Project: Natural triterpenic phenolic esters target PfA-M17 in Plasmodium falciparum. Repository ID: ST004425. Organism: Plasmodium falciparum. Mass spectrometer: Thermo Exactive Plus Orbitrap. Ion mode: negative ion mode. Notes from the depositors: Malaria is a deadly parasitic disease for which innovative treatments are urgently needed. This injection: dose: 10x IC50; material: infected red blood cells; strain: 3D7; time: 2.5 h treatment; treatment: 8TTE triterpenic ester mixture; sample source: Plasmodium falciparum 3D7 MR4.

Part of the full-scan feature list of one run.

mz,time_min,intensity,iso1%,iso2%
368.206,19.22,8.2e5,-,-
568.503,19.22,6.9e5,-,-
626.544,19.22,6.5e5,-,-
625.586,19.22,6.5e5,-,-
337.206,19.22,5.6e5,-,-
610.513,19.22,5.2e5,-,-
540.435,19.22,5.1e5,-,-
418.242,19.22,4.6e5,-,-
317.199,19.22,4.5e5,-,-
568.466,19.22,4.5e5,-,-
324.180,19.22,4.2e5,-,-
559.466,19.22,4.0e5,-,-
425.336,19.23,2.0e6,23,-
311.233,19.23,1.9e6,21,-
581.487,19.23,1.1e6,-,-
575.415,19.23,1.0e6,33,-
661.560,19.23,1.0e6,42,-
626.435,19.23,7.3e5,-,-
511.420,19.23,6.3e5,-,-
418.313,19.23,5.1e5,-,-
277.191,19.23,4.4e5,-,-
291.206,19.23,4.0e5,-,-
372.256,19.23,3.9e5,-,-
439.352,19.23,3.9e5,-,-
335.233,19.23,3.7e5,-,-
611.497,19.23,3.7e5,-,-
428.311,19.24,2.6e6,24,-
661.451,19.24,2.3e6,33,-
423.321,19.24,2.0e6,27,-
269.175,19.24,1.6e6,-,-
384.240,19.24,1.4e6,-,-
702.514,19.24,1.1e6,38,-
697.535,19.24,1.0e6,52,-
304.167,19.24,8.1e5,-,-
331.238,19.24,8.0e5,-,-
381.238,19.24,7.0e5,-,-
386.238,19.24,6.7e5,-,-
593.487,19.24,5.3e5,-,-
340.231,19.24,4.5e5,-,-
347.209,19.24,4.0e5,-,-
289.193,19.24,4.0e5,-,-
356.242,19.25,2.5e6,24,-
510.388,19.25,2.5e6,31,-
386.326,19.25,1.6e6,25,-
268.227,19.25,1.5e6,-,-
351.227,19.25,1.0e6,-,-
401.264,19.25,9.1e5,-,-
415.352,19.25,6.4e5,-,-
663.468,19.25,5.7e5,-,-
405.250,19.25,5.1e5,-,-
250.144,19.25,5.1e5,-,-
410.289,19.25,4.8e5,-,-
329.195,19.26,1.8e6,20,-
631.477,19.26,1.6e6,32,-
345.238,19.26,1.4e6,-,-
496.362,19.26,8.8e5,-,-
270.206,19.27,3.8e6,17,-
424.305,19.27,3.1e6,28,-
429.295,19.27,3.1e6,24,-
567.435,19.27,2.8e6,30,-
537.388,19.27,2.7e6,35,-
358.222,19.27,2.5e6,23,-
559.372,19.27,2.1e6,35,-
313.164,19.27,1.6e6,17,-
593.414,19.27,1.3e6,28,-
372.237,19.27,1.2e6,-,-
386.253,19.27,1.2e6,-,-
650.508,19.27,8.8e5,-,-
551.440,19.27,6.8e5,-,-
526.456,19.27,4.6e5,-,-
596.378,19.27,4.6e5,-,-
309.181,19.27,4.0e5,-,-
625.513,19.28,2.8e6,42,-
553.420,19.28,2.7e6,31,-
581.414,19.28,1.8e6,31,-
451.352,19.28,1.7e6,28,-
567.399,19.28,1.7e6,28,-
567.471,19.28,1.6e6,32,-
442.315,19.28,1.3e6,23,-
583.466,19.28,9.4e5,-,-
253.167,19.28,9.2e5,-,-
333.217,19.28,8.5e5,-,-
343.226,19.28,7.8e5,-,-
322.273,19.28,6.0e5,-,-
526.392,19.28,5.6e5,-,-
535.373,19.28,4.5e5,-,-
582.446,19.29,2.9e6,36,-
583.430,19.29,2.5e6,35,-
269.186,19.29,2.3e6,-,-
520.362,19.29,2.2e6,35,-
563.404,19.29,1.8e6,35,-
666.467,19.29,1.3e6,41,-
603.435,19.29,1.3e6,32,-
400.232,19.29,1.1e6,23,-
523.373,19.29,9.6e5,29,-
456.294,19.29,8.3e5,-,-
293.222,19.29,8.1e5,-,-
368.290,19.29,7.5e5,-,-
308.185,19.29,7.1e5,-,-
497.394,19.29,6.1e5,-,-
549.388,19.29,6.0e5,-,-
440.299,19.29,5.9e5,-,-
564.389,19.29,5.2e5,-,-
581.451,19.29,4.9e5,-,-
438.284,19.29,4.4e5,-,-
512.357,19.29,4.1e5,-,-
294.217,19.30,4.0e6,17,-
577.430,19.30,2.9e6,31,-
316.248,19.30,2.2e6,20,-
258.206,19.30,6.7e5,-,-
534.388,19.30,4.9e5,-,-
611.425,19.30,4.7e5,-,-
290.175,19.30,4.4e5,-,-
321.217,19.30,4.1e5,-,-
389.216,19.30,3.7e5,-,-
345.274,19.31,1.1e6,-,-
646.440,19.31,4.4e5,-,-
403.258,19.31,4.4e5,-,-
256.227,19.32,8.6e5,-,-
302.232,19.32,6.9e5,-,-
493.362,19.32,6.5e5,-,-
528.352,19.32,5.9e5,-,-
597.409,19.33,2.3e6,34,-
357.190,19.33,9.0e5,-,-
350.279,19.33,8.7e5,-,-
483.378,19.33,7.8e5,-,-
389.256,19.33,7.7e5,-,-
298.237,19.33,5.7e5,-,-
291.170,19.33,5.1e5,-,-
579.508,19.33,5.1e5,-,-
363.227,19.34,2.3e6,22,-
396.293,19.34,2.2e6,-,-
357.310,19.34,1.5e6,22,-
523.409,19.34,8.4e5,-,-
302.188,19.34,6.9e5,-,-
386.217,19.34,5.3e5,-,-
594.518,19.34,4.3e5,-,-
495.378,19.34,3.9e5,-,-
327.227,19.35,2.0e6,20,-
328.247,19.35,1.7e6,19,-
425.264,19.35,1.5e6,23,-
388.269,19.35,8.9e5,-,-
417.331,19.35,8.5e5,-,-
330.190,19.35,7.0e5,-,-
498.389,19.35,6.8e5,-,-
607.430,19.35,6.5e5,-,-
508.373,19.35,6.0e5,-,-
351.204,19.35,4.7e5,-,-
411.248,19.35,4.6e5,-,-
336.253,19.35,4.3e5,-,-
465.331,19.35,3.9e5,-,-
317.199,19.36,1.9e6,-,-
322.201,19.36,9.9e5,-,-
296.204,19.36,9.0e5,-,-
538.420,19.36,8.7e5,-,-
382.222,19.36,7.6e5,-,-
319.196,19.36,6.5e5,-,-
318.207,19.36,5.5e5,-,-
513.388,19.36,5.3e5,-,-
307.201,19.36,4.4e5,-,-
556.430,19.36,4.2e5,-,-
288.216,19.37,3.1e6,15,-
525.388,19.37,1.7e6,-,-
367.222,19.37,6.5e5,-,-
509.393,19.37,5.4e5,-,-
336.193,19.37,5.3e5,-,-
480.342,19.37,5.2e5,-,-
370.277,19.37,5.1e5,-,-
320.199,19.37,4.6e5,-,-
400.288,19.37,4.0e5,-,-
325.248,19.37,2.3e6,22,-
524.404,19.37,1.9e6,29,-
325.212,19.37,9.5e5,-,-
543.399,19.37,6.9e5,-,-
395.326,19.37,6.7e5,-,-
373.221,19.37,6.3e5,-,-
391.271,19.37,5.5e5,-,-
301.204,19.37,4.4e5,-,-
609.518,19.38,3.1e6,40,-
415.316,19.38,2.7e6,22,-
608.534,19.38,2.3e6,37,-
352.248,19.38,1.8e6,21,-
627.529,19.38,1.3e6,34,-
592.539,19.38,7.5e5,-,-
583.503,19.38,7.1e5,-,-
326.292,19.38,6.8e5,-,-
349.211,19.38,5.1e5,-,-
432.328,19.38,4.6e5,-,-
651.528,19.38,4.4e5,-,-
573.482,19.38,4.0e5,-,-
527.404,19.38,3.8e5,-,-
304.192,19.39,1.4e6,-,-
550.420,19.39,9.4e5,32,-
362.282,19.39,8.4e5,-,-
647.534,19.39,8.3e5,-,-
624.528,19.39,8.0e5,-,-
555.471,19.39,7.6e5,-,-
576.399,19.39,7.3e5,-,-
649.488,19.39,6.9e5,-,-
269.222,19.39,6.7e5,-,-
624.456,19.39,6.3e5,-,-
268.154,19.39,6.2e5,-,-
720.513,19.39,5.8e5,-,-
663.466,19.39,5.8e5,-,-
656.482,19.39,5.6e5,-,-
692.482,19.39,5.6e5,-,-
610.550,19.39,5.4e5,-,-
626.544,19.39,5.1e5,-,-
683.493,19.39,5.0e5,-,-
349.188,19.39,3.8e5,-,-
387.325,19.40,3.9e6,20,99
723.561,19.40,1.1e6,42,-
607.503,19.40,9.9e5,-,-
569.487,19.40,8.3e5,-,-
721.545,19.40,8.2e5,41,-
566.414,19.40,6.7e5,-,-
716.531,19.40,6.0e5,-,-
688.487,19.40,5.4e5,-,-
472.286,19.40,5.0e5,-,-
682.461,19.40,4.8e5,-,-
557.487,19.40,4.7e5,-,-
649.550,19.40,4.6e5,-,-
589.419,19.40,4.5e5,-,-
709.508,19.40,4.2e5,-,-
553.456,19.40,4.2e5,-,-
707.492,19.40,4.2e5,-,-
408.308,19.40,3.8e5,-,-
313.212,19.41,3.5e6,18,-
386.326,19.41,2.4e6,-,-
668.482,19.41,1.1e6,43,-
652.489,19.41,9.5e5,42,-
614.435,19.41,6.2e5,-,-
497.357,19.41,4.3e5,-,-
429.275,19.41,4.2e5,-,-
640.524,19.41,3.8e5,-,-
597.519,19.41,3.8e5,-,-
443.347,19.41,3.7e5,-,-
537.388,19.42,4.0e6,39,-
357.274,19.42,3.3e6,20,-
551.404,19.42,2.7e6,30,-
356.206,19.42,2.5e6,22,-
373.232,19.42,2.3e6,19,-
290.196,19.42,1.9e6,18,-
716.482,19.42,1.7e6,43,-
611.534,19.42,9.6e5,37,-
694.570,19.42,9.6e5,40,-
719.529,19.42,9.0e5,-,-
665.483,19.42,8.8e5,-,-
665.519,19.42,8.7e5,-,-
681.513,19.42,8.3e5,43,-
553.420,19.42,8.0e5,-,-
579.471,19.42,7.9e5,-,-
690.503,19.42,7.3e5,-,-
678.466,19.42,6.4e5,-,-
543.221,19.42,6.2e5,-,-
681.477,19.42,5.8e5,-,-
566.451,19.42,5.2e5,-,-
591.435,19.42,5.1e5,-,-
739.556,19.42,5.1e5,-,-
403.235,19.42,4.7e5,-,-
622.477,19.42,4.7e5,-,-
485.430,19.42,4.4e5,-,-
620.461,19.42,4.4e5,-,-
364.259,19.42,4.3e5,-,-
623.497,19.42,4.1e5,-,-
304.167,19.42,4.0e5,-,-
723.524,19.42,4.0e5,-,-
707.529,19.42,3.9e5,-,-
568.430,19.43,2.6e6,36,-
469.362,19.43,1.4e6,-,-
527.477,19.43,1.3e6,29,-
535.409,19.43,1.1e6,33,-
473.282,19.43,1.1e6,-,-
617.414,19.43,7.4e5,-,-
569.415,19.43,6.2e5,-,-
330.207,19.43,5.7e5,-,-
664.451,19.43,5.2e5,-,-
331.120,19.43,4.7e5,-,-
624.491,19.43,3.9e5,-,-
330.246,19.43,3.9e5,-,-
408.237,19.44,2.0e6,26,-
593.523,19.44,1.8e6,40,-
625.513,19.44,1.4e6,40,-
634.477,19.44,1.2e6,38,-
662.581,19.44,7.1e5,-,-
374.215,19.44,4.9e5,-,-
320.222,19.45,2.7e6,20,-
265.191,19.45,2.0e6,18,-
293.186,19.45,1.5e6,-,-
567.398,19.45,1.3e6,37,-
367.272,19.45,1.1e6,-,-
336.289,19.45,6.6e5,-,-
366.300,19.45,5.8e5,-,-
581.414,19.46,1.7e6,36,-
360.218,19.46,1.7e6,-,-
703.534,19.46,1.7e6,39,-
357.227,19.46,1.4e6,-,-
604.467,19.46,1.1e6,33,-
499.373,19.46,9.4e5,-,-
638.472,19.46,6.2e5,-,-
404.225,19.46,6.1e5,-,-
610.441,19.46,5.8e5,-,-
737.541,19.46,5.5e5,-,-
263.128,19.46,4.1e5,-,-
384.274,19.47,8.9e5,-,-
622.440,19.47,6.2e5,-,-
636.493,19.47,4.7e5,-,-
469.399,19.47,4.2e5,-,-
594.409,19.48,4.2e5,-,-
323.233,19.49,3.6e6,21,-
636.529,19.49,2.9e6,39,-
384.257,19.49,1.9e6,-,-
592.430,19.49,1.1e6,41,-
263.212,19.49,9.9e5,-,-
620.424,19.49,6.5e5,-,-
648.456,19.49,5.2e5,-,-
279.159,19.50,3.7e6,19,-
278.175,19.50,3.3e6,17,-
294.206,19.50,2.5e6,18,17
609.456,19.50,2.4e6,40,-
280.178,19.50,2.0e6,-,-
633.445,19.50,1.0e6,27,-
355.295,19.50,9.6e5,-,-
603.435,19.50,8.4e5,-,-
354.263,19.50,8.2e5,-,-
457.399,19.50,8.2e5,-,-
588.399,19.50,7.2e5,-,-
606.409,19.50,6.2e5,-,-
359.209,19.50,6.1e5,-,-
552.399,19.50,6.1e5,-,-
619.441,19.50,5.6e5,-,-
702.503,19.50,5.5e5,-,-
589.383,19.50,5.2e5,-,-
638.508,19.50,5.1e5,-,-
328.239,19.50,4.9e5,-,-
310.237,19.50,4.6e5,-,-
469.326,19.50,4.5e5,-,-
258.170,19.50,4.4e5,-,-
630.446,19.50,4.3e5,-,-
550.383,19.50,4.2e5,-,-
483.305,19.50,4.1e5,-,-
342.208,19.50,4.0e5,-,-
326.243,19.50,3.9e5,-,-
301.248,19.50,3.8e5,-,-
536.368,19.51,3.0e6,31,-
590.415,19.51,2.3e6,38,-
409.269,19.51,2.1e6,24,-
265.180,19.51,1.1e6,-,-
452.384,19.51,8.1e5,-,-
278.211,19.51,4.1e5,-,-
391.272,19.51,3.8e5,-,-
316.227,19.51,2.5e6,24,-
349.248,19.51,2.1e6,20,-
661.549,19.51,1.4e6,43,-
395.254,19.51,9.0e5,-,-
295.238,19.51,8.1e5,-,-
561.388,19.51,7.9e5,33,-
615.435,19.51,6.7e5,-,-
745.509,19.51,4.2e5,-,-
636.420,19.51,4.2e5,-,-
368.290,19.51,4.1e5,-,-
370.214,19.52,2.3e6,26,38
332.222,19.52,2.2e6,22,-
373.261,19.52,1.6e6,20,28
422.289,19.52,1.5e6,26,-
644.461,19.52,1.0e6,-,-
467.347,19.52,9.1e5,-,-
413.336,19.52,7.8e5,-,-
332.269,19.52,5.6e5,-,-
359.225,19.52,4.3e5,-,-
386.209,19.53,8.8e5,-,-
492.367,19.53,6.6e5,-,-
337.212,19.53,4.0e5,-,-
747.561,19.53,3.8e5,-,-
375.276,19.54,2.8e6,-,-
315.227,19.54,2.5e6,13,24
465.295,19.54,4.6e5,-,-
497.430,19.54,4.4e5,-,-
669.482,19.54,4.0e5,-,-
339.300,19.55,3.2e6,22,-
441.404,19.55,1.8e6,25,-
347.232,19.55,1.1e6,-,-
258.206,19.55,6.8e5,-,-
364.259,19.55,4.2e5,-,-
316.248,19.56,1.9e6,20,-
341.316,19.56,1.9e6,24,-
377.274,19.56,8.4e5,-,-
256.227,19.56,5.9e5,-,-
367.222,19.56,4.6e5,-,-
346.222,19.57,3.0e6,19,-
318.227,19.57,2.2e6,17,-
340.248,19.57,1.9e6,19,-
427.352,19.57,1.4e6,26,-
322.237,19.57,1.2e6,-,-
413.264,19.57,1.1e6,-,-
352.211,19.57,1.1e6,-,-
372.274,19.57,1.1e6,-,-
543.330,19.57,7.9e5,-,-
305.207,19.57,7.7e5,-,-
376.280,19.57,7.2e5,-,-
